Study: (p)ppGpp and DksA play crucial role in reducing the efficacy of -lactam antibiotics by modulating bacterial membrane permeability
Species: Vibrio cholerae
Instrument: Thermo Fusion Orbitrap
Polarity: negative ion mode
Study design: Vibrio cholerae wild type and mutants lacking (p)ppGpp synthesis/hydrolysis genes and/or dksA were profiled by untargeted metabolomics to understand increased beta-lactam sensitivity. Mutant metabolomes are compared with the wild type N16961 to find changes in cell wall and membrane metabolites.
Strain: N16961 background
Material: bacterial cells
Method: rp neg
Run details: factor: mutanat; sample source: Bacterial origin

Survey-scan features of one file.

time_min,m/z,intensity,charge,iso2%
0.32,608.8090,4.1e3,-,-
0.32,246.9654,4.1e3,-,-
0.32,325.8680,4.0e3,-,-
0.32,617.2259,3.5e3,-,-
0.32,337.9166,3.5e3,-,-
0.32,141.0555,3.1e3,-,-
0.35,412.8525,4.5e3,-,-
0.35,324.9427,4.1e3,-,-
0.35,160.8437,3.3e3,-,-
0.35,199.0975,3.1e3,-,-
0.38,226.9093,2.9e4,-,-
0.38,232.7637,9.4e3,-,-
0.38,138.8600,9.2e3,-,-
0.38,123.0086,6.8e3,-,-
0.38,230.7664,6.5e3,-,-
0.38,138.0195,6.4e3,-,-
0.38,223.9001,5.8e3,-,-
0.38,328.8307,5.3e3,-,-
0.38,234.7615,5.1e3,-,-
0.38,263.8663,4.7e3,-,-
0.38,168.9489,4.3e3,-,-
0.38,156.8948,4.2e3,-,-
0.38,124.0402,3.8e3,-,-
0.41,182.9193,1.4e4,-,-
0.41,136.8617,1.3e4,-,-
0.41,262.9119,1.1e4,-,-
0.41,236.9266,9.8e3,-,-
0.41,101.9408,9.2e3,-,-
0.41,342.8550,4.5e3,-,-
0.41,316.9095,3.8e3,-,-
0.41,204.9320,3.7e3,-,-
0.41,257.9548,3.2e3,-,-
0.41,299.8280,3.2e3,-,-
0.44,209.9191,3.0e4,-,-
0.44,260.9165,2.6e4,-,-
0.44,91.0141,1.6e4,-,-
0.44,182.9000,8.7e3,-,-
0.44,274.8589,7.5e3,-,-
0.44,213.8831,7.1e3,-,-
0.44,152.9253,6.2e3,-,-
0.44,90.9333,6.1e3,-,-
0.44,162.8933,6.1e3,-,-
0.44,91.2350,5.4e3,-,-
0.44,193.9267,5.2e3,-,-
0.44,90.7729,4.6e3,-,-
0.44,162.9825,4.4e3,-,-
0.44,218.8759,4.3e3,-,-
0.44,523.7742,4.3e3,-,-
0.44,493.8194,4.0e3,-,-
0.44,130.9923,3.9e3,-,-
0.44,288.9147,3.8e3,-,-
0.44,511.7926,3.8e3,-,-
0.47,348.8594,2.5e4,-,-
0.47,257.9138,2.5e4,-,-
0.47,309.8566,2.0e4,1,55
0.47,102.9334,1.9e4,-,-
0.47,221.9469,1.8e4,-,-
0.47,216.8804,1.6e4,-,-
0.47,335.8913,1.4e4,-,-
0.47,307.8907,1.1e4,-,-
0.47,416.8469,1.0e4,-,-
0.47,257.8566,9.8e3,-,-
0.47,165.9291,9.6e3,-,-
0.47,161.8851,9.1e3,-,-
0.47,275.9188,8.6e3,-,-
0.47,256.8933,8.2e3,-,-
0.47,197.8079,7.4e3,-,-
0.47,375.8780,7.3e3,-,-
0.47,340.8596,6.8e3,-,-
0.47,195.8109,6.6e3,-,-
0.47,377.8440,5.9e3,-,-
0.47,292.9090,5.7e3,-,-
0.47,259.8163,5.4e3,-,-
0.47,304.8696,5.3e3,-,-
0.47,246.8644,5.3e3,-,-
0.47,360.8813,5.1e3,-,-
0.47,159.9468,4.4e3,-,-
0.47,176.9980,4.3e3,-,-
0.47,289.8856,4.3e3,-,-
0.47,149.9367,4.2e3,-,-
0.47,163.0399,4.1e3,-,-
0.47,138.8900,3.9e3,-,-
0.47,327.8593,3.7e3,-,-
0.49,265.8511,2.4e4,-,-
0.49,219.8455,2.4e4,-,-
0.49,275.8799,2.3e4,-,-
0.49,118.9267,2.2e4,-,-
0.49,224.9214,1.9e4,-,-
0.49,221.8425,1.8e4,-,-
0.49,261.8512,1.6e4,-,-
0.49,163.9413,1.6e4,-,-
0.49,205.9359,1.5e4,-,-
0.49,255.8222,1.5e4,-,-
0.49,257.8193,1.4e4,-,-
0.49,267.8481,1.4e4,-,-
0.49,242.8876,1.3e4,-,-
0.49,323.8997,1.1e4,-,-
0.49,231.8713,9.6e3,-,-
0.49,277.8770,8.9e3,-,-
0.49,143.9353,8.7e3,-,-
0.49,90.9954,8.4e3,-,-
0.49,210.9497,8.4e3,-,-
0.49,130.9440,8.0e3,-,-
0.49,232.8587,6.3e3,-,-
0.49,366.8700,5.5e3,-,-
0.49,208.9319,5.3e3,-,-
0.49,320.9035,5.2e3,-,-
0.49,171.1026,4.1e3,-,-
0.49,244.9856,3.7e3,-,-
0.52,217.8656,3.3e4,-,-
0.52,306.9390,3.3e4,-,-
0.52,229.8743,3.0e4,-,-
0.52,322.8869,2.7e4,-,-
0.52,197.9024,2.4e4,-,-
0.52,246.8866,2.4e4,-,-
0.52,227.8944,2.2e4,-,-
0.52,99.9256,2.0e4,-,-
0.52,135.9019,1.9e4,-,-
0.52,170.8332,1.6e4,-,-
0.52,134.8945,1.4e4,-,-
0.52,125.8730,1.4e4,-,-
0.52,291.8838,1.4e4,-,-
0.52,333.8947,1.2e4,-,-
0.52,324.8824,1.1e4,-,-
0.52,277.9049,1.0e4,-,-
0.52,187.8736,9.9e3,-,-
0.52,127.8701,8.9e3,-,-
0.52,199.8995,8.5e3,-,-
0.52,119.9074,8.4e3,-,-
0.52,137.8989,6.6e3,-,-
0.52,189.8706,6.3e3,-,-
0.55,433.8714,1.4e4,-,-
0.55,330.8994,9.7e3,-,-
0.70,323.9635,3.1e4,-,-
0.70,110.9852,2.1e4,-,-
0.70,158.8466,1.9e4,-,-
0.70,167.8367,1.9e4,-,-
0.70,98.9737,9.8e3,-,-
0.70,166.8330,9.2e3,-,-
0.73,289.0333,2.6e4,-,-
0.73,161.0091,2.6e4,-,-
0.73,587.0304,1.5e4,-,-
0.73,203.0865,1.5e4,-,-
0.73,166.8348,1.3e4,-,-
0.73,189.0882,1.0e4,-,-
0.73,166.8366,8.1e3,-,-
0.76,205.0830,3.4e4,-,-
0.76,162.8422,3.4e4,-,-
0.76,385.0658,3.0e4,-,-
0.76,196.8949,1.8e4,-,-
0.76,211.8742,1.3e4,-,-
0.76,161.8422,1.2e4,-,-
0.76,154.8985,1.2e4,-,-
0.76,168.9489,1.0e4,-,-
0.79,179.0561,3.4e4,-,-
0.79,161.0455,3.4e4,-,-
0.79,187.8736,1.4e4,-,-
0.79,257.0070,1.4e4,-,-
0.79,128.8813,1.1e4,-,-
0.79,174.8872,9.3e3,-,-
0.79,209.0667,8.9e3,-,-
0.79,207.0510,8.6e3,-,-
0.79,159.8600,5.8e3,-,-
0.79,241.7935,5.0e3,-,-
0.82,445.0734,3.2e4,-,-
0.82,243.0277,3.1e4,-,-
0.82,227.8944,2.8e4,-,-
0.82,135.9018,2.7e4,-,-
0.82,601.1397,2.4e4,-,-
0.82,665.2151,2.3e4,-,-
0.82,142.0509,2.1e4,-,-
0.82,439.0767,2.0e4,-,-
0.82,274.1047,2.0e4,-,-
0.82,465.9740,2.0e4,-,-
0.82,386.0164,1.9e4,-,-
0.82,127.8701,1.9e4,-,-
0.82,170.8708,1.7e4,-,-
0.82,402.9950,1.6e4,-,-
0.82,166.9751,1.3e4,-,-
0.82,258.0387,1.3e4,-,-
0.82,646.9529,1.3e4,1,-
0.82,386.0337,1.2e4,-,-
0.82,576.0754,1.1e4,-,-
0.82,658.9866,1.1e4,-,-
0.82,343.9950,1.0e4,-,-
0.82,231.8633,8.5e3,-,-
0.82,556.0491,7.7e3,-,-
0.82,656.0422,6.8e3,-,-
0.82,620.0541,4.2e3,-,-
0.85,334.1258,2.9e4,-,-
0.85,380.9874,2.9e4,-,-
0.85,119.0348,2.3e4,-,-
0.85,103.0035,2.2e4,-,-
0.85,524.9394,1.8e4,-,-
0.85,648.0851,1.8e4,-,-
0.85,590.0797,1.8e4,-,-
0.85,203.8444,1.7e4,-,-
0.85,179.8419,1.6e4,-,-
0.85,177.8447,1.5e4,-,-
0.85,290.0885,1.5e4,-,-
0.85,199.0013,1.5e4,-,-
0.85,616.0233,1.5e4,-,-
0.85,124.8944,1.3e4,-,-
0.85,165.8439,1.3e4,-,-
0.85,136.8941,1.2e4,-,-
0.85,136.9097,1.2e4,-,-
0.85,211.8310,1.1e4,-,-
0.85,277.7701,1.0e4,-,-
0.85,137.8989,9.9e3,-,-
0.85,196.9439,9.4e3,-,-
0.85,279.7673,8.3e3,-,-
0.85,126.8809,8.0e3,-,-
0.85,232.8587,7.9e3,-,-
0.85,362.1208,6.4e3,-,-
0.85,124.8910,5.7e3,-,-
0.88,218.8172,3.4e4,-,-
0.88,224.8270,3.4e4,-,-
0.88,220.8143,3.2e4,-,-
0.88,177.9127,2.6e4,-,-
0.88,456.0664,2.4e4,-,-
0.88,255.8839,2.0e4,-,-
0.88,130.9440,1.5e4,-,-
0.88,368.9996,1.2e4,-,-
0.88,297.0706,1.2e4,-,-
0.88,121.9439,1.1e4,-,-
0.88,172.8679,1.1e4,-,-
0.88,179.9097,6.3e3,-,-
0.91,222.9102,3.4e4,-,-
0.91,297.8500,3.1e4,-,-
0.91,261.8733,3.1e4,-,-
0.91,252.9733,2.8e4,-,-
0.91,164.9272,2.0e4,-,-
0.91,122.8940,1.8e4,-,-
0.91,230.9913,1.3e4,-,-
0.91,276.9885,1.1e4,-,-
0.91,226.8240,1.1e4,-,-
0.91,182.8967,9.7e3,-,-
0.91,224.9074,9.6e3,-,-
0.91,174.9828,8.5e3,-,-
0.91,148.9496,6.5e3,-,-
0.91,373.9956,6.3e3,-,-
0.91,410.0275,5.6e3,-,-
0.91,280.8256,5.1e3,-,-
0.94,197.9024,3.4e4,-,-
0.94,256.8220,1.9e4,-,-
0.94,258.8191,1.8e4,-,-
0.94,253.8269,1.7e4,-,-
0.94,290.9941,1.3e4,-,-
0.94,261.8134,1.3e4,-,-
0.94,199.0377,1.2e4,-,-
0.94,283.9028,1.0e4,-,-
0.94,132.9959,8.8e3,-,-
0.94,219.9072,8.2e3,-,-
0.94,214.0334,7.8e3,-,-
0.94,289.8904,6.8e3,-,-
0.94,138.8900,5.6e3,-,-
0.94,230.9817,4.7e3,-,-
0.94,155.8740,4.7e3,-,-
0.94,133.0312,3.8e3,-,-
0.97,234.9396,2.4e4,-,-
0.97,341.9293,2.1e4,-,-
0.97,216.9667,2.0e4,-,-
0.97,202.9778,2.0e4,-,-
0.97,227.9368,1.8e4,-,-
0.97,118.9267,1.6e4,-,-
0.97,103.9200,1.4e4,-,-
0.97,215.9368,1.3e4,-,-
0.97,133.0332,1.1e4,-,-
0.97,255.9290,1.1e4,-,-
0.97,144.9597,9.5e3,-,-
0.97,290.9713,6.5e3,-,-
0.97,91.2348,5.8e3,-,-
0.97,154.9961,5.0e3,-,-
0.97,170.8332,4.8e3,-,-
0.97,475.9509,4.4e3,-,-
1.00,299.9191,2.3e4,-,-
1.00,479.0323,1.8e4,-,-
1.00,272.9322,1.4e4,-,-
1.00,248.9219,1.3e4,-,-
1.00,281.9138,1.3e4,-,-
1.00,236.9349,1.2e4,-,-
1.00,239.9740,1.1e4,-,-
1.00,98.9557,1.1e4,-,-
1.00,300.9266,8.6e3,-,-
1.00,200.9891,6.5e3,-,-
1.00,367.9065,6.4e3,-,-
1.00,173.0567,5.0e3,-,-
1.00,295.9244,5.0e3,-,-
1.00,249.9293,4.8e3,-,-
1.00,237.8978,4.1e3,-,-
1.00,289.9370,3.8e3,-,-
1.03,391.0163,3.2e4,-,-
1.03,91.0142,1.3e4,-,-
1.03,345.0107,1.1e4,-,-
1.03,239.9875,1.0e4,-,-
1.03,421.9458,9.9e3,-,-
1.03,873.2740,7.5e3,-,-
1.03,648.0340,3.5e3,-,-
1.06,267.0964,2.9e4,-,-
1.06,68.9956,2.6e4,-,-
1.06,180.8996,2.0e4,-,-
1.06,362.8755,1.7e4,-,-
1.06,348.8593,1.6e4,-,-
1.06,480.0776,1.1e4,-,-
1.06,482.1869,1.0e4,-,-
1.06,185.8657,6.0e3,-,-
1.06,137.0355,4.4e3,-,-
1.06,143.8650,4.1e3,-,-
1.06,141.0556,3.8e3,-,-
1.06,309.8796,3.7e3,-,-
1.08,241.8921,1.4e4,-,-
1.08,260.9942,1.3e4,-,-
1.08,145.9416,1.1e4,-,-
1.08,199.8994,1.0e4,-,-
1.08,145.0981,1.0e4,-,-
1.08,308.1101,8.4e3,-,-
1.08,283.0702,7.7e3,-,-
1.08,264.0026,5.2e3,-,-
1.08,187.1088,4.9e3,-,-
1.08,186.9340,4.7e3,-,-
1.08,199.0976,3.2e3,-,-
1.08,152.9253,3.0e3,-,-
1.11,194.9243,2.2e4,-,-
1.11,232.9319,1.6e4,-,-
1.11,136.8630,1.1e4,-,-
1.11,536.8229,8.7e3,-,-
1.11,257.8568,5.5e3,-,-
1.11,337.0557,5.3e3,-,-
1.11,554.8337,4.8e3,-,-
1.11,130.9924,3.8e3,-,-
1.14,264.0727,3.4e4,-,-
1.14,146.0821,3.2e4,-,-
1.14,439.0965,2.3e4,-,-
1.14,221.9469,2.1e4,-,-
1.14,187.0724,2.0e4,-,-
1.14,482.0308,1.8e4,-,-
1.14,391.9005,1.2e4,-,-
1.14,251.0774,1.1e4,-,-
1.14,490.9784,1.1e4,-,-
1.14,229.9373,7.5e3,-,-
1.14,447.9810,6.7e3,-,-
1.14,472.0021,5.9e3,-,-
1.14,462.0251,5.1e3,-,-
1.14,294.0832,4.7e3,-,-
1.14,235.9087,4.0e3,-,-
1.14,363.8755,3.9e3,-,-
1.17,693.1192,3.0e4,1,-
1.17,445.9816,2.7e4,-,-
1.17,340.9703,2.2e4,-,-
1.17,497.1055,2.0e4,-,-
1.17,444.0330,1.6e4,-,-
1.17,188.0159,1.4e4,-,-
1.17,275.9884,1.3e4,-,-
1.17,213.0378,1.2e4,-,-
1.17,512.9605,1.2e4,-,-
1.17,709.1143,1.1e4,-,-
1.17,406.0117,1.1e4,-,-
1.17,303.0072,9.7e3,-,-
1.17,444.0236,8.2e3,-,-
1.17,295.9726,8.1e3,-,-
1.17,363.0479,7.7e3,-,-
1.17,371.0920,7.2e3,-,-
1.17,493.9864,6.5e3,-,-
1.17,540.9608,6.3e3,-,-
1.17,434.0301,6.3e3,-,-
1.17,506.9733,5.9e3,-,-
1.17,434.9442,4.8e3,-,-
1.17,159.1026,4.4e3,-,-
1.17,149.0243,3.6e3,-,-
1.17,196.8849,3.3e3,-,-
1.20,196.0476,3.0e4,-,-
1.20,151.0390,2.8e4,-,-
1.20,431.0336,2.7e4,-,-
1.20,409.0516,2.7e4,1,-
1.20,365.9893,2.2e4,-,-
1.20,208.0008,1.9e4,-,-
1.20,294.9648,1.6e4,-,-
1.20,235.0199,1.6e4,-,-
1.20,143.0349,1.3e4,-,-
1.20,280.0001,1.2e4,-,-
1.20,90.9953,1.1e4,-,-
1.20,258.9508,8.5e3,-,-
1.20,408.9579,8.3e3,-,-
1.20,102.9334,8.3e3,-,-
1.20,320.8645,7.9e3,-,-
1.20,476.0140,7.6e3,-,-
1.20,568.1300,6.6e3,-,-
1.20,430.0174,6.4e3,-,-
1.20,345.9317,6.1e3,-,-
1.20,562.1305,4.3e3,-,-
1.20,115.0147,4.0e3,-,-
1.20,346.1353,3.7e3,-,-
1.23,149.0454,3.2e4,-,-
1.23,284.0624,1.8e4,-,-
1.23,171.0298,6.5e3,-,-
1.23,318.1308,6.4e3,-,-
1.23,283.0549,6.0e3,-,-
1.26,404.0146,3.3e4,-,-
1.26,215.8863,3.3e4,-,-
1.26,146.9829,3.1e4,-,-
